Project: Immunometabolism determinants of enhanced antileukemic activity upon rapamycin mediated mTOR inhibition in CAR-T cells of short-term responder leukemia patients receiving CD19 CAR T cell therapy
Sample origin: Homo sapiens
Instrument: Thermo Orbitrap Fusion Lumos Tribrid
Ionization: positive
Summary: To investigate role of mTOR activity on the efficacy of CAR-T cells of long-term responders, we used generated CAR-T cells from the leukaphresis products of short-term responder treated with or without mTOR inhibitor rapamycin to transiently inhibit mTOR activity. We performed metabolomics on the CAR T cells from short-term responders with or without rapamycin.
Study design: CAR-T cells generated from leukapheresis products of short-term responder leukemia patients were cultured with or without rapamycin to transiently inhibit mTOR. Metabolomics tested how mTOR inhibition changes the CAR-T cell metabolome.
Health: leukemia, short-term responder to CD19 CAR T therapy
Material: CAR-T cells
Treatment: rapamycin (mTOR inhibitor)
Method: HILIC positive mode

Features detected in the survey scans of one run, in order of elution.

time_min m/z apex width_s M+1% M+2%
6.43 137.1073 1.7e5 32 - -
6.43 601.5193 1.5e5 15 - -
6.43 570.4576 1.4e5 11 - -
6.43 179.1067 1.2e5 41 - -
6.45 356.0701 1.3e5 19 - -
6.46 210.0091 2.6e5 29 - -
6.46 396.9791 1.2e5 9 - -
6.47 121.9661 1.4e6 3 - -
6.47 147.9836 9.1e5 27 - -
6.47 144.9851 5.1e5 14 - -
6.47 266.9252 4.6e5 13 - -
6.47 144.9886 4.5e5 17 - -
6.47 144.9895 4.0e5 2 - -
6.47 146.9833 2.5e5 29 - -
6.47 217.1047 2.2e5 13 - -
6.47 146.9871 1.9e5 15 - -
6.48 103.9553 1.3e6 4 - -
6.48 169.9659 1.2e5 67 - -
6.49 100.0757 6.4e5 12 - -
6.49 123.0916 1.3e5 62 - -
6.50 218.1541 1.5e5 49 - -
6.50 128.0818 1.4e5 20 - -
6.50 452.3948 1.3e5 28 - -
6.51 97.0760 6.8e5 6 - -
6.51 138.0913 5.6e5 131 - -
6.51 137.0457 4.4e5 13 - -
6.51 706.5728 1.6e5 7 - -
6.51 169.0859 1.5e5 10 - -
6.51 591.5351 1.4e5 9 - -
6.51 731.5419 1.3e5 13 - -
6.51 147.0552 1.2e5 16 - -
6.51 297.0826 1.2e5 51 - -
6.54 254.0179 2.0e5 33 - -
6.54 121.1012 1.9e5 81 - -
6.55 103.9553 1.2e6 7 - -
6.55 194.1176 1.2e5 65 - -
6.56 111.0552 1.2e6 14 - -
6.57 102.1307 8.7e5 25 - -
6.57 665.4606 1.4e5 69 - -
6.58 161.0637 1.8e5 47 - -
6.58 681.4841 1.7e5 20 - -
6.58 230.0039 1.6e5 42 - -
6.58 610.1842 1.3e5 16 - -
6.58 137.0709 1.3e5 46 - -
6.58 373.9630 1.2e5 20 - -
6.58 143.1180 1.2e5 40 - -
6.58 731.6067 1.2e5 11 - -
6.59 577.5190 8.2e5 17 45 -
6.59 575.5036 1.7e5 22 - -
6.59 123.0553 1.3e5 5 - -
6.59 172.1332 1.2e5 28 - -
6.60 121.9661 1.3e6 6 - -
6.60 144.9881 5.1e5 20 - -
6.61 716.5224 8.0e5 21 - -
6.62 120.0807 1.3e6 11 - -
6.63 121.9661 1.1e6 2 - -
6.65 97.0760 6.2e5 5 - -
6.65 717.5259 3.9e5 18 - -
6.65 678.5423 1.4e5 13 - -
6.66 111.0552 1.2e6 5 - -
6.66 81.0447 6.8e5 10 - -
6.66 100.0757 6.2e5 12 - -
6.66 106.0733 1.3e5 13 - -
6.66 256.2637 1.2e5 43 - -
6.67 163.1230 1.6e5 42 - -
6.68 75.0997 8.7e5 4 - -
6.68 720.5499 8.2e5 18 - -
6.69 121.9661 9.9e5 3 - -
6.70 111.0552 1.3e6 2 - -
6.70 87.0916 2.7e5 60 - -
6.70 397.9630 1.4e5 29 - -
6.70 84.0444 1.2e5 79 - -
6.71 75.0997 8.8e5 6 - -
6.71 721.5552 3.5e5 14 24 -
6.71 137.0961 1.5e5 32 - -
6.71 96.0444 1.3e5 27 - -
6.71 104.1344 1.3e5 49 - -
6.72 253.0206 6.8e5 75 - -
6.73 139.1229 8.1e5 3 - -
6.73 579.5330 1.4e5 15 - -
6.73 121.9661 1.1e6 6 - -
6.74 209.1172 1.2e5 46 - -
6.75 647.4589 6.1e5 73 47 -
6.75 124.0757 2.2e5 43 - -
6.75 704.5221 1.8e5 23 - -
6.75 152.0473 1.6e5 76 - -
6.75 193.0063 1.3e5 53 - -
6.75 152.0707 1.2e5 35 - -
6.76 118.1226 8.0e5 7 - -
6.76 254.0243 1.4e5 9 - -
6.76 103.1340 1.3e5 16 - -
6.78 103.9553 1.1e6 27 - -
6.78 88.1120 4.1e5 20 - -
6.78 144.9887 3.3e5 20 - -
6.78 89.0709 1.2e5 20 - -
6.78 522.5966 1.2e5 5 - -
6.79 102.1315 5.2e5 30 - -
6.79 691.5099 2.6e5 18 - -
6.80 111.0552 1.1e6 6 - -
6.80 139.1229 8.0e5 3 - -
6.80 97.0760 6.1e5 9 - -
6.80 178.0711 4.7e5 81 - -
6.80 102.1221 2.3e5 3 - -
6.80 127.0502 1.4e5 25 - -
6.81 103.0614 1.5e5 38 - -
6.81 212.9915 1.2e5 19 - -
6.82 147.9837 6.2e5 23 - -
6.82 690.5065 6.1e5 17 - -
6.82 270.1449 1.8e5 33 - -
6.82 549.4878 1.4e5 18 - -
6.83 111.0553 1.2e6 20 - -
6.83 118.1226 1.2e6 3 - -
6.83 253.1183 1.5e5 24 - -
6.84 139.1230 7.7e5 5 - -
6.84 290.1603 1.6e5 74 - -
6.84 94.0651 1.3e5 34 - -
6.84 280.1907 1.2e5 33 - -
6.85 95.0603 4.2e5 70 - -
6.85 162.0661 2.4e5 60 - -
6.85 72.0807 1.2e5 41 - -
6.86 81.0447 7.4e5 6 - -
6.86 112.0393 3.1e5 67 - -
6.86 96.0556 1.2e5 59 - -
6.87 102.1311 8.2e5 36 - -
6.87 136.0617 4.9e5 26 - -
6.87 218.1542 1.3e5 20 - -
6.88 100.0757 6.5e5 15 - -
6.88 211.9931 2.7e5 63 - -
6.88 139.0502 1.3e5 15 - -
6.89 121.9661 1.1e6 7 - -
6.89 693.5256 2.6e5 9 - -
6.89 570.4575 1.3e5 41 - -
6.91 101.1073 5.1e5 13 - -
6.91 168.9825 1.7e5 41 - -
6.91 262.0858 1.4e5 27 - -
6.92 129.1022 6.3e5 12 - -
6.92 186.9932 1.9e5 38 - -
6.92 262.1916 1.8e5 23 - -
6.92 121.0760 1.2e5 28 - -
6.93 121.9661 9.0e5 3 - -
6.93 87.0551 2.9e5 4 - -
6.93 117.0659 1.9e5 28 - -
6.93 551.5033 1.6e5 10 - -
6.93 102.1352 1.4e5 16 - -
6.94 228.0198 1.0e6 98 - -
6.94 105.0657 5.2e5 3 - -
6.94 113.0457 3.3e5 71 - -
6.94 131.1179 1.6e5 17 - -
6.94 432.2803 1.2e5 21 - -
6.95 692.5216 4.9e5 14 - -
6.95 73.0760 4.2e5 5 - -
6.95 247.0939 1.6e5 67 - -
6.95 248.1699 1.3e5 21 - -
6.96 75.0997 1.0e6 12 - -
6.96 139.1229 7.5e5 5 - -
6.96 91.0542 2.4e5 74 - -
6.96 368.4250 2.0e5 65 - -
6.96 141.0659 1.4e5 27 - -
6.96 101.0598 1.3e5 34 - -
6.96 293.2225 1.2e5 50 - -
6.97 88.0756 4.7e5 3 - -
6.97 144.9886 3.2e5 9 - -
6.97 346.1316 1.8e5 32 - -
6.97 214.2529 1.6e5 34 - -
6.97 312.1556 1.2e5 35 - -
6.99 136.0949 6.8e5 3 - -
6.99 85.0760 3.9e5 3 - -
6.99 114.0662 2.5e5 21 - -
6.99 184.1081 1.5e5 12 - -
6.99 98.0713 1.2e5 9 - -
6.99 88.0505 1.1e6 3 - -
6.99 150.1125 1.9e5 23 - -
7.00 129.1022 8.7e5 5 - -
7.00 81.0447 7.5e5 5 - -
7.00 97.0760 6.1e5 10 - -
7.00 134.0964 1.8e5 20 - -
7.00 522.5971 1.3e5 5 - -
7.00 141.0910 1.2e5 18 - -
7.01 247.1667 1.1e6 25 - -
7.01 202.2165 9.3e5 310 - -
7.01 159.0764 8.9e5 28 - -
7.01 137.1073 4.7e5 23 - -
7.01 332.3313 4.0e5 97 - -
7.01 360.3625 2.0e5 44 - -
7.01 811.6683 1.4e5 12 - -
7.01 219.0571 1.2e5 26 - -
7.01 126.0662 1.2e5 21 - -
7.02 815.6973 6.7e5 14 49 19
7.02 550.6286 4.9e5 172 - -
7.02 787.6679 3.7e5 10 - -
7.02 364.1423 2.2e5 68 - -
7.02 127.0978 1.5e5 15 - -
7.02 732.6098 1.2e5 23 - -
7.02 229.0199 1.2e5 19 - -
7.02 211.1805 1.2e5 63 - -
7.03 813.6836 1.3e6 11 53 -
7.03 121.9661 8.1e5 8 - -
7.03 210.1601 2.5e5 19 - -
7.03 290.1057 1.4e5 51 - -
7.03 152.1070 1.3e5 48 - -
7.04 785.6527 1.3e5 13 - -
7.04 812.6719 1.2e5 10 - -
7.05 88.0505 1.1e6 4 - -
7.05 705.5859 8.4e5 19 43 14
7.05 110.0601 1.4e5 31 - -
7.06 144.9888 1.8e5 12 - -
7.06 101.0710 1.7e5 16 - -
7.06 99.0917 1.7e5 22 - -
7.07 81.0447 6.9e5 5 - -
7.07 73.0760 5.5e5 19 - -
7.07 102.1223 1.9e5 5 - -
7.07 546.4881 1.2e5 15 - -
7.08 129.1022 1.1e6 8 - -
7.08 97.0760 5.4e5 26 - -
7.08 127.0866 3.8e5 17 - -
7.08 701.5589 2.8e5 18 - -
7.08 731.6059 2.6e5 19 - -
7.08 90.0913 2.0e5 20 - -
7.08 788.6714 1.8e5 15 48 -
7.08 186.1602 1.2e5 13 - -
7.08 126.0549 1.2e5 15 - -
7.09 139.1230 8.2e5 10 - -
7.09 196.1445 3.3e5 32 - -
7.09 100.1121 3.0e5 95 - -
7.09 75.0552 1.9e5 9 - -
7.09 725.5571 1.4e5 23 - -
7.09 312.3627 1.3e5 38 - -
7.10 88.0757 9.3e5 12 - -
7.10 156.1131 6.4e5 85 - -
7.10 184.0734 3.1e5 24 - -
7.10 197.1649 1.7e5 12 - -
7.10 106.0692 1.5e5 7 - -
7.10 333.3347 1.4e5 49 - -
7.11 115.0866 5.4e5 9 - -
7.11 182.1652 4.0e5 16 - -
7.11 170.1288 3.8e5 9 - -
7.11 675.5434 2.2e5 33 46 -
7.12 86.0964 8.9e5 5 - -
7.12 100.0757 4.0e5 9 - -
7.12 122.0811 2.4e5 76 - -
7.12 106.0650 2.1e5 6 - -
7.12 145.0971 1.6e5 13 - -
7.14 268.9984 1.2e5 17 - -
7.15 121.9661 8.0e5 9 - -
7.16 86.0600 8.5e5 10 - -
7.16 139.1230 7.1e5 10 - -
7.16 689.5589 1.6e5 10 - -
7.17 92.0576 1.2e5 15 - -
7.17 205.0037 1.2e5 48 - -
7.18 81.0447 8.5e5 4 - -
7.20 129.1022 7.1e5 6 - -
7.21 232.9982 4.0e5 26 - -
7.21 137.0984 2.1e5 13 - -
7.23 106.0651 1.4e5 16 - -
7.24 284.3313 1.5e5 41 - -
7.25 86.0964 1.3e6 8 - -
7.25 102.1326 2.9e5 9 - -
7.25 164.9671 1.4e5 30 - -
7.26 760.5700 1.5e5 5 - -
7.27 88.0505 8.7e5 10 - -
7.27 256.3000 4.8e5 138 21 -
7.27 197.0008 1.3e5 27 - -
7.27 443.3051 1.3e5 13 - -
7.28 119.1260 5.2e5 15 - -
7.28 115.0866 3.1e5 9 - -
7.28 304.3001 1.3e5 53 - -
7.33 119.1259 7.2e5 4 - -
7.33 118.1270 1.2e5 12 - -
7.35 81.0447 7.6e5 10 - -
7.35 139.9879 7.1e5 14 - -
7.35 139.1230 5.7e5 11 - -
7.35 196.0040 1.3e5 15 - -
7.37 206.9919 3.6e5 29 16 -
7.37 187.2250 3.5e5 43 - -
7.37 167.9641 3.0e5 30 - -
7.37 175.9853 1.9e5 30 - -
7.37 429.2895 1.3e5 12 - -
7.37 537.8787 1.3e5 8 - -
7.37 180.9950 1.2e5 11 - -
7.38 124.0869 8.8e5 7 - -
7.38 204.9949 6.4e5 28 - -
7.38 214.9876 4.7e5 31 - -
7.38 201.9757 4.2e5 30 - -
7.38 141.9834 3.3e5 41 - -
7.38 202.9942 3.1e5 35 - -
7.38 155.9742 1.3e5 35 - -
7.39 163.9684 7.0e5 28 - -
7.39 235.2382 1.5e5 35 - -
7.40 165.9653 4.7e5 24 - -
7.40 162.9689 3.0e5 36 - -
7.40 159.9700 2.6e5 33 - -
7.40 208.9907 2.4e5 25 - -
7.41 157.9746 6.9e5 34 - -
7.41 241.0967 1.3e5 23 - -
7.43 203.9955 1.8e5 31 - -
7.44 81.0447 7.4e5 7 - -
7.44 165.0509 4.9e5 41 - -
7.44 457.3044 1.6e5 34 - -
7.45 175.0012 3.0e5 48 - -
7.45 203.9712 1.8e5 26 - -
7.45 199.9989 1.6e5 38 - -
7.45 154.9774 1.3e5 32 - -
7.46 202.0002 2.3e5 23 - -
7.47 184.0030 4.0e5 43 - -
7.47 238.0488 3.9e5 32 - -
7.47 429.2734 1.5e5 20 - -
7.47 794.6261 1.4e5 7 50 -
7.49 216.0278 5.9e5 54 - -
7.49 124.0869 8.3e5 3 - -
7.49 180.1092 1.2e5 26 - -
7.49 199.0391 1.2e5 35 - -
7.50 176.9966 1.4e5 25 - -
7.51 214.0597 2.8e5 29 - -
7.51 175.0287 2.3e5 29 - -
7.51 154.0050 1.6e5 40 - -
7.51 202.0135 1.4e5 20 - -
7.52 103.1311 8.7e5 4 - -
7.52 197.0332 2.3e5 29 - -
7.54 156.0066 3.8e5 32 - -
7.55 81.0447 7.3e5 4 - -
7.55 218.0233 2.6e5 38 - -
7.55 117.1135 2.5e5 46 - -
7.56 759.5639 3.1e5 12 - -
7.57 119.1259 5.6e5 3 - -
7.57 291.1077 2.6e5 30 - -
7.57 237.0475 2.0e5 29 - -
7.58 173.0332 5.4e5 29 - -
7.58 240.0469 1.8e5 32 - -
7.60 124.0869 7.5e5 7 - -
7.61 721.5063 6.3e5 94 - -
7.61 481.3999 3.3e5 19 - -
7.62 74.0964 1.1e6 9 - -
7.62 158.0125 3.5e5 83 - -
7.62 182.0317 1.4e5 48 - -
7.63 139.9879 6.8e5 18 - -
7.63 95.0604 4.2e5 17 - -
7.63 742.5375 2.1e5 19 - -
7.63 627.5346 1.7e5 27 53 -
7.63 216.0552 1.3e5 22 - -
7.64 139.1230 5.3e5 16 - -
7.64 157.1699 3.3e5 36 - -
7.65 241.2038 5.6e5 20 40 -
7.66 200.0230 3.2e5 84 - -
7.66 339.2893 1.2e5 9 - -
7.67 572.3344 1.8e5 7 39 -
7.67 268.9984 1.6e5 8 - -
7.67 158.0021 1.5e5 30 - -
7.68 119.1259 5.6e5 3 - -
7.70 550.3501 1.5e5 5 47 -
7.70 487.0142 1.4e5 55 - -
7.71 124.0869 7.0e5 4 - -
7.75 125.1073 9.0e5 11 - -
7.75 103.1311 4.8e5 7 - -
7.75 277.1911 3.7e5 35 - -
7.76 95.0603 3.3e5 2 - -
7.77 124.0869 6.4e5 2 - -
7.78 146.1652 2.0e5 23 - -
7.78 218.2115 1.5e5 33 - -
7.78 524.3347 1.2e5 6 - -
7.79 119.1259 5.0e5 6 - -
7.79 120.0807 3.2e5 17 - -
7.79 262.1061 1.2e5 28 - -
7.81 124.0869 5.9e5 4 - -
7.81 139.1230 4.3e5 16 - -
7.81 428.3734 1.9e5 7 38 -
7.83 119.1259 5.0e5 3 - -
7.83 426.3579 2.1e5 8 - -
7.85 122.0964 4.0e5 2 - -
7.87 81.0447 8.3e5 19 - -
7.87 789.6827 2.1e5 5 40 -
7.88 504.0409 1.7e5 55 - -
7.91 400.3422 4.0e5 6 23 -
7.92 81.0447 7.7e5 6 - -
7.92 558.3185 3.0e5 4 36 -
7.93 722.5096 3.4e5 91 - -
7.93 97.0760 2.8e5 48 - -
7.93 413.2685 1.1e5 3 - -
7.94 94.1356 5.0e5 5 - -
7.94 554.2874 4.8e5 4 37 -
7.94 556.3029 4.3e5 4 35 -
7.94 101.1073 3.1e5 8 - -
7.94 841.7140 1.7e5 5 45 -
7.95 389.2686 2.4e5 5 24 -
7.95 733.6210 2.3e5 5 42 -
7.95 530.2877 1.3e6 4 37 -
7.96 86.0964 9.8e5 3 - -
7.96 811.6680 8.9e5 5 55 -
7.96 871.7366 2.4e5 4 55 -
7.96 90.4091 1.6e5 4 - -
7.96 426.3196 1.6e5 4 57 -
7.96 835.6652 1.4e5 6 65 -
7.96 532.3016 1.3e5 4 52 -
7.97 801.6824 3.1e5 4 33 -
7.97 508.3033 2.8e5 4 30 -
7.97 809.6518 1.4e5 6 44 -
7.98 125.1073 7.9e5 11 - -
7.98 785.6525 5.6e5 5 56 -
7.98 799.6680 4.0e5 5 55 -
7.99 520.5088 3.6e5 4 33 -
7.99 146.1652 2.4e5 32 - -
